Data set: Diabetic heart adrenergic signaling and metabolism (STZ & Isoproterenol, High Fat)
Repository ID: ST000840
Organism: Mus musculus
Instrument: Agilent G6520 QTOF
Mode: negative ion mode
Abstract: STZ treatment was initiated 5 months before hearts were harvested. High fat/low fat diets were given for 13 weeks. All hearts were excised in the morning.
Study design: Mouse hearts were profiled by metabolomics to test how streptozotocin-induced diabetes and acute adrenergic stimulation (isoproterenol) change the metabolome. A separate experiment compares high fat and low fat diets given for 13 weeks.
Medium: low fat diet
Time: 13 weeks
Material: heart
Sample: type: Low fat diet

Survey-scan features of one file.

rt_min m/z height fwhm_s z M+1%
2.24 684.567 3.3e4 16 1 47
2.26 682.561 4.4e4 15 - -
2.26 683.547 2.5e4 15 - -
2.26 731.507 8.4e3 11 1 44
2.26 729.496 4.1e3 13 1 49
2.27 653.465 1.5e5 10 1 41
2.27 655.473 1.0e5 11 - -
2.29 134.885 7.5e3 12 - -
2.31 955.938 4.9e5 16 1 20
2.31 656.537 7.3e4 15 - -
2.31 614.503 3.9e4 13 1 43
2.31 657.520 3.8e4 13 - -
2.31 658.540 3.2e4 14 - -
2.31 677.518 2.2e4 8 - -
2.31 668.548 4.2e3 16 - -
2.32 681.493 2.3e4 14 - -
2.32 982.955 2.0e4 16 1 25
2.32 640.518 2.0e4 10 1 46
2.32 116.920 5.8e3 14 - -
2.32 321.060 4.0e3 6 - -
2.34 441.113 2.3e4 11 1 36
2.34 642.529 1.9e4 13 1 44
2.34 119.028 1.5e4 30 - -
2.34 709.915 5.7e3 16 1 16
2.36 264.146 3.5e4 5 1 18
2.36 149.992 4.5e3 10 - -
2.36 355.094 4.1e3 4 - -
2.37 530.280 1.2e5 11 1 26
2.37 313.083 5.1e4 5 1 15
2.37 277.108 2.0e4 5 1 14
2.37 514.281 5.4e3 7 - -
2.37 211.067 3.9e3 8 - -
2.39 552.290 7.3e4 7 1 33
2.39 528.284 2.5e4 7 1 31
2.39 1121.632 1.6e4 6 1 61
2.39 327.217 1.3e4 7 1 22
2.39 121.032 1.3e4 5 - -
2.39 303.217 7.2e3 7 1 19
2.39 1193.637 6.5e3 4 1 71
2.41 626.321 4.6e5 5 1 35
2.41 580.334 2.4e5 5 1 28
2.41 578.320 1.9e5 5 1 30
2.41 481.216 3.1e4 6 1 26
2.41 506.303 2.9e4 8 1 36
2.41 630.329 2.7e4 5 1 31
2.41 504.288 2.6e4 7 1 33
2.41 433.216 2.2e4 7 1 26
2.41 598.292 2.1e4 5 1 33
2.41 566.307 1.6e4 5 1 35
2.41 457.216 1.3e4 6 - -
2.41 483.230 1.1e4 6 1 41
2.41 1149.664 1.0e4 4 1 61
2.41 513.205 9.3e3 6 - -
2.41 976.534 8.1e3 6 1 52
2.41 459.230 7.9e3 9 - -
2.41 1004.564 5.8e3 7 1 55
2.41 576.306 5.1e3 5 - -
2.41 574.292 5.1e3 6 1 39
2.41 1002.546 5.0e3 5 1 59
2.41 520.316 5.0e3 8 - -
2.41 990.548 4.7e3 6 1 54
2.41 550.292 4.5e3 7 - -
2.41 1127.644 4.3e3 8 1 58
2.41 460.236 4.2e3 7 - -
2.41 1000.532 3.8e3 6 - -
2.42 435.232 4.0e4 8 1 28
2.42 538.328 1.4e4 7 1 32
2.42 776.521 1.4e4 7 - -
2.42 540.313 8.8e3 8 1 32
2.42 1075.642 8.7e3 5 1 53
2.42 461.247 8.0e3 7 1 38
2.42 1101.654 7.1e3 5 1 51
2.42 608.362 7.1e3 6 1 37
2.42 1073.626 6.7e3 5 1 55
2.42 1103.675 6.2e3 6 1 56
2.42 518.299 4.6e3 9 - -
2.42 812.513 4.5e3 8 1 51
2.44 554.322 5.6e5 6 1 28
2.44 582.352 4.4e5 7 1 30
2.44 556.304 1.5e5 7 1 26
2.44 480.288 8.5e4 8 1 29
2.44 409.217 6.0e4 9 1 21
2.44 508.318 6.0e4 8 1 29
2.44 494.303 1.5e4 9 1 28
2.44 1077.662 1.5e4 6 1 57
2.44 568.335 1.2e4 7 1 28
2.44 1049.627 9.3e3 5 1 63
2.44 464.271 8.8e3 8 1 29
2.44 152.986 8.1e3 10 - -
2.44 930.547 6.7e3 7 1 46
2.44 1105.694 5.4e3 7 1 59
2.44 928.534 4.8e3 8 1 53
2.44 496.261 4.5e3 6 - -
2.45 584.338 9.5e4 8 1 27
2.45 437.247 5.2e4 8 1 24
2.45 463.262 1.2e4 9 - -
2.45 932.564 1.2e4 8 1 55
2.45 522.334 1.1e4 8 1 30
2.45 904.533 9.0e3 7 1 52
2.45 180.008 6.3e3 9 - -
2.45 596.364 5.8e3 6 1 34
2.45 1081.652 5.6e3 8 1 51
2.45 946.579 5.5e3 8 1 54
2.45 958.577 5.2e3 7 1 49
2.45 1025.594 5.1e3 9 1 60
2.45 468.228 4.5e3 9 1 31
2.45 241.070 4.5e3 9 - -
2.45 479.278 4.1e3 9 - -
2.47 560.308 3.0e4 12 1 29
2.47 1053.624 9.3e3 8 1 56
2.47 960.592 6.6e3 7 1 53
2.47 590.288 5.4e3 6 1 26
2.47 610.377 3.8e3 5 1 40
2.54 111.012 1.7e4 14 1 6
2.72 279.024 3.5e4 29 - -
2.75 281.021 1.3e4 27 1 12
2.75 489.255 6.0e3 7 1 33
2.77 280.027 4.5e3 21 - -
2.79 582.212 2.4e4 12 1 29
2.79 207.057 5.3e3 92 1 13
2.80 243.048 2.2e4 30 1 14
2.82 546.236 7.9e3 14 1 36
2.84 1071.505 1.2e4 11 1 60
2.85 329.230 8.7e3 12 1 25
2.87 524.256 1.4e6 13 1 32
2.87 1049.524 7.5e4 9 1 60
2.87 327.216 5.4e4 12 1 27
2.89 1025.524 1.9e4 10 1 60
2.90 522.239 5.3e3 15 1 36
2.92 500.256 1.9e5 13 1 27
2.92 303.217 9.9e3 13 1 24
2.92 473.261 5.0e3 10 - -
2.92 460.262 4.6e3 13 1 29
2.94 421.207 6.1e5 8 1 22
2.94 1001.524 7.2e3 11 1 59
2.95 462.278 4.3e4 13 1 28
2.95 1003.540 1.2e4 10 1 52
2.97 1005.555 1.7e4 10 1 50
2.97 121.021 7.5e3 10 1 15
2.97 506.302 6.4e3 16 - -
2.97 504.285 5.5e3 14 1 25
2.99 281.233 9.7e3 21 1 25
2.99 977.526 6.0e3 11 1 53
3.00 478.272 1.8e5 13 1 25
3.00 476.257 9.2e4 12 1 26
3.00 436.263 6.8e4 13 1 24
3.00 368.958 2.3e4 9 1 8
3.00 196.026 7.4e3 18 1 8
3.00 981.554 5.5e3 10 1 48
3.00 979.539 5.2e3 11 - -
3.02 957.557 4.6e3 11 1 70
3.04 480.288 3.7e5 16 1 25
3.04 464.292 3.2e4 17 - -
3.04 283.248 1.6e4 19 1 24
3.04 959.572 7.7e3 10 1 51
3.04 536.226 5.2e3 14 1 35
3.04 474.241 4.3e3 14 1 38
3.07 452.257 1.5e5 14 1 24
3.07 293.163 1.3e4 9 1 18
3.07 933.558 6.4e3 11 1 49
3.09 450.246 9.2e3 11 - -
3.09 494.300 4.0e3 9 - -
3.10 309.159 7.5e3 10 1 17
3.10 510.213 6.1e3 14 1 26
3.12 538.243 1.2e4 18 1 28
3.12 353.186 5.8e3 11 1 17
3.13 279.147 4.2e3 11 1 26
3.20 265.133 4.0e4 10 1 15
3.20 339.183 3.3e4 11 1 26
3.23 465.284 4.8e4 10 1 34
3.25 134.038 1.3e4 28 - -
3.27 325.167 1.3e5 11 1 20
3.27 207.126 1.1e4 11 1 19
3.27 239.053 4.6e3 9 - -
3.28 163.050 3.9e3 51 - -
3.32 838.499 4.7e3 46 1 53
3.32 862.523 4.3e3 35 1 51
3.33 183.000 7.3e3 17 1 21
3.35 311.152 1.5e5 12 1 20
3.35 309.131 7.9e3 11 1 17
3.38 979.979 1.2e5 87 - -
3.43 297.137 6.3e4 14 1 19
3.43 980.982 2.6e4 88 - -
3.43 390.249 7.7e3 14 - -
3.45 405.136 7.8e3 63 - -
3.45 242.064 4.6e3 39 - -
3.47 388.233 5.7e3 15 - -
3.48 243.056 4.0e3 13 - -
3.50 386.218 5.2e3 17 1 30
3.50 860.509 4.7e3 23 - -
3.53 888.540 3.4e4 26 1 56
3.57 864.501 3.2e4 38 1 54
3.58 817.473 5.4e3 19 1 52
3.60 814.503 6.0e3 47 - -
3.60 362.219 4.2e3 18 - -
3.65 383.277 6.5e3 15 1 30
3.68 355.247 1.4e5 16 1 25
3.68 357.262 1.2e5 16 1 26
3.68 385.292 5.1e3 15 - -
3.72 359.276 2.9e4 18 1 25
3.76 327.216 2.8e6 20 1 25
3.76 329.232 1.6e6 21 1 24
3.76 130.078 7.5e4 36 1 8
3.76 1157.754 5.3e3 20 1 106
3.76 191.168 4.5e3 15 - -
3.78 509.288 4.2e3 21 - -
3.80 331.248 8.0e5 20 1 24
3.81 333.262 1.6e5 19 1 22
3.81 325.199 8.0e3 21 - -
3.81 793.492 5.8e3 13 1 50
3.83 1156.752 6.8e3 21 - -
3.83 385.177 5.7e3 18 - -
3.85 507.274 8.4e3 18 1 38
3.86 363.193 2.8e4 23 1 26
3.86 361.291 5.8e3 18 - -
3.88 319.247 7.9e3 20 - -
3.88 387.188 4.6e3 20 - -
3.90 335.278 3.4e4 20 1 25
3.90 365.201 1.8e4 26 1 26
3.90 1132.753 7.0e3 20 - -
3.91 367.215 8.2e3 27 1 26
3.95 259.228 6.1e3 22 1 26
3.95 1133.756 5.4e3 22 1 101
3.96 303.217 2.2e6 21 1 23
3.96 305.233 9.5e5 22 1 22
3.96 307.248 4.8e5 21 1 21
3.98 539.255 7.0e3 24 1 39
4.01 309.264 8.0e5 21 1 22
4.01 1108.754 9.8e3 25 - -
4.01 483.274 7.0e3 20 1 36
4.03 769.478 1.5e4 22 1 50
4.03 341.197 9.3e3 20 1 25
4.05 295.248 6.7e4 22 1 22
4.05 301.201 4.7e4 22 1 25
4.05 339.191 1.7e4 19 1 25
4.05 1110.767 1.4e4 22 1 67
4.05 323.278 1.0e4 21 1 27
4.05 293.232 1.0e4 19 1 26
4.06 1109.757 7.4e3 25 - -
4.06 291.217 3.9e3 22 - -
4.10 819.486 2.0e4 20 1 50
4.10 793.517 7.0e3 26 - -
4.10 656.547 4.2e3 32 - -
4.11 377.217 1.1e4 24 1 27
4.11 1112.781 6.8e3 24 - -
4.13 461.291 8.6e3 19 - -
4.13 585.460 8.1e3 16 1 43
4.15 281.234 9.0e6 23 1 22
4.15 766.508 8.1e4 38 1 49
4.15 363.307 5.3e3 20 1 26
4.15 1068.812 4.5e3 20 1 69
4.16 215.020 3.5e4 46 - -
4.16 317.206 7.2e3 16 - -
4.16 367.088 4.5e3 45 - -
4.16 983.777 4.3e3 15 1 60
4.16 821.498 4.2e3 26 - -
4.18 774.514 1.3e5 31 1 49
4.18 337.294 1.1e5 20 1 25
4.18 583.445 1.1e4 15 1 39
4.18 179.045 1.0e4 28 - -
4.18 1062.768 8.7e3 20 1 57
4.18 375.205 6.5e3 23 - -
4.18 784.462 4.5e3 33 - -
4.18 379.224 3.9e3 20 - -
4.20 790.503 1.1e4 41 1 57
4.20 1087.772 8.6e3 22 - -
4.20 315.194 7.4e3 18 1 27
4.20 795.488 6.8e3 25 - -
4.21 279.218 9.1e6 20 1 22
4.21 283.249 2.0e6 21 1 20
4.21 742.509 3.5e4 24 1 47
4.21 792.520 1.3e4 33 - -
4.21 804.522 1.3e4 26 - -
4.21 817.486 8.4e3 22 1 64
4.21 581.429 7.1e3 13 1 41
4.21 981.764 4.3e3 14 1 63
4.21 1066.800 4.3e3 18 1 66
4.23 459.275 8.7e3 17 1 36
4.25 269.234 7.7e4 17 1 19
4.25 1086.768 1.3e4 22 - -
4.25 217.018 1.2e4 44 - -
4.25 750.514 6.3e3 23 1 50
4.26 267.218 8.2e4 16 1 18
4.26 1084.755 1.7e4 16 1 69
4.26 777.526 7.0e3 26 - -
4.26 805.526 6.8e3 24 1 37
4.26 1088.781 6.3e3 21 1 52
4.28 277.203 6.4e5 14 1 19
4.28 816.500 8.0e3 38 - -
4.28 333.199 3.9e3 10 - -
4.30 311.279 8.2e4 24 1 23
4.30 265.203 8.1e3 9 1 25
4.30 1036.755 6.3e3 18 1 57
4.30 557.430 5.5e3 10 - -
4.30 275.187 4.3e3 15 - -
4.31 255.219 7.1e6 12 1 19
4.31 1060.755 1.8e4 13 1 69
4.31 351.204 1.4e4 10 1 24
4.33 253.204 1.6e6 10 1 18
4.33 1176.194 1.4e4 11 1 40
4.33 1058.740 4.2e3 13 1 78
4.33 344.214 4.1e3 17 - -
4.35 351.308 8.2e3 21 1 33
4.35 345.228 6.7e3 31 1 26
4.35 1174.178 4.4e3 10 1 39
4.36 241.204 8.9e4 10 1 17
4.36 555.249 9.0e3 15 1 32
4.36 557.266 4.4e3 13 1 36
4.38 251.188 1.3e5 10 1 18
4.38 295.214 3.3e4 9 1 20
4.38 249.172 2.2e4 11 1 18
4.38 343.211 1.8e4 14 - -
4.38 239.187 1.2e4 10 1 19
4.38 535.281 7.9e3 16 1 30
4.41 293.196 1.1e4 22 1 24
4.41 271.213 4.6e3 13 1 19
4.43 325.294 1.2e4 26 1 24
4.44 533.265 4.0e3 18 - -
4.46 227.189 6.5e5 12 1 15
4.46 116.064 5.0e5 27 1 6
4.46 319.212 4.2e4 14 1 24
4.46 321.226 8.1e3 17 1 25
4.46 255.120 3.8e3 14 - -
4.51 225.173 1.1e5 15 1 16
4.51 269.200 1.8e4 18 1 21
4.53 237.173 7.9e4 15 1 17
4.53 511.280 1.5e4 22 1 27
4.54 509.266 6.1e4 21 1 27
4.58 405.137 8.2e3 176 1 36
4.59 921.599 5.1e3 28 1 60
4.61 223.157 5.6e4 16 1 16
4.63 267.185 1.0e4 10 - -
4.64 213.174 1.1e4 18 1 15
4.66 507.251 3.9e4 22 1 29
4.71 365.325 2.8e4 28 1 29
4.71 299.242 8.1e3 20 1 21
4.73 221.142 4.0e3 19 - -
4.78 483.252 4.4e4 23 1 24
4.78 243.183 7.0e3 17 1 18
4.81 135.022 1.9e5 28 1 7
4.81 769.475 5.2e3 34 - -
4.83 199.159 6.6e4 16 1 13
4.83 164.061 3.1e4 28 1 12
4.83 241.169 1.2e4 18 - -
4.83 288.068 4.5e3 30 - -
4.84 940.559 4.9e3 27 - -
4.86 339.310 2.8e4 31 1 27
4.88 203.071 1.6e4 23 1 15
4.93 771.487 4.3e3 42 - -
4.94 239.152 9.2e3 18 1 19
4.96 197.143 1.4e4 20 - -
5.03 865.547 2.6e4 67 - -
5.03 188.010 9.3e3 61 - -
5.04 841.518 2.1e4 116 - -
5.04 282.070 1.6e4 34 - -
5.04 185.143 5.2e3 22 1 15
5.07 935.591 2.9e4 53 1 60
5.09 867.535 1.2e4 99 - -
5.12 840.515 4.0e4 117 - -
5.12 293.163 1.5e4 20 1 19
5.12 472.159 3.9e3 51 - -
5.14 864.544 4.9e4 66 - -
5.14 148.034 5.3e3 38 - -
5.16 866.534 2.5e4 88 - -
5.16 283.099 2.3e4 53 1 14
5.16 271.214 1.1e4 23 1 21
5.17 88.034 3.4e4 65 - -
5.17 130.054 2.8e4 63 - -
5.17 937.598 5.9e3 57 1 30
5.21 152.034 7.2e3 77 - -
5.21 112.044 5.6e3 66 - -
5.24 213.951 8.2e3 12 1 12
5.26 215.153 8.2e3 21 1 15
5.27 311.208 4.1e3 36 - -
5.39 171.128 2.4e4 20 1 13
5.39 213.137 7.8e3 19 1 12
5.42 353.326 6.5e3 38 - -
5.46 420.106 1.5e4 32 1 21
5.46 1073.601 8.0e3 29 - -
5.46 760.463 4.0e3 66 - -
5.47 911.591 5.6e3 41 - -
5.49 108.013 5.4e3 40 - -
5.52 303.035 2.7e4 44 - -
5.52 1072.598 1.2e4 31 - -
5.56 543.119 4.5e3 34 1 30
5.57 267.060 6.1e5 41 1 12
5.57 304.037 3.9e3 45 - -
5.59 536.135 5.1e3 32 - -
5.62 1074.608 4.1e3 41 - -
5.64 114.048 6.5e3 45 - -
5.66 535.132 1.8e4 33 - -
5.66 557.114 1.5e4 35 1 28
5.69 305.032 9.9e3 44 - -
5.70 325.016 1.8e4 49 - -
5.72 315.239 1.5e4 25 - -
5.74 1049.601 4.3e3 39 1 45
5.77 786.478 2.3e4 57 1 54
5.79 327.014 6.6e3 49 - -
5.82 428.159 1.2e4 36 1 22
5.82 1048.598 6.5e3 39 - -
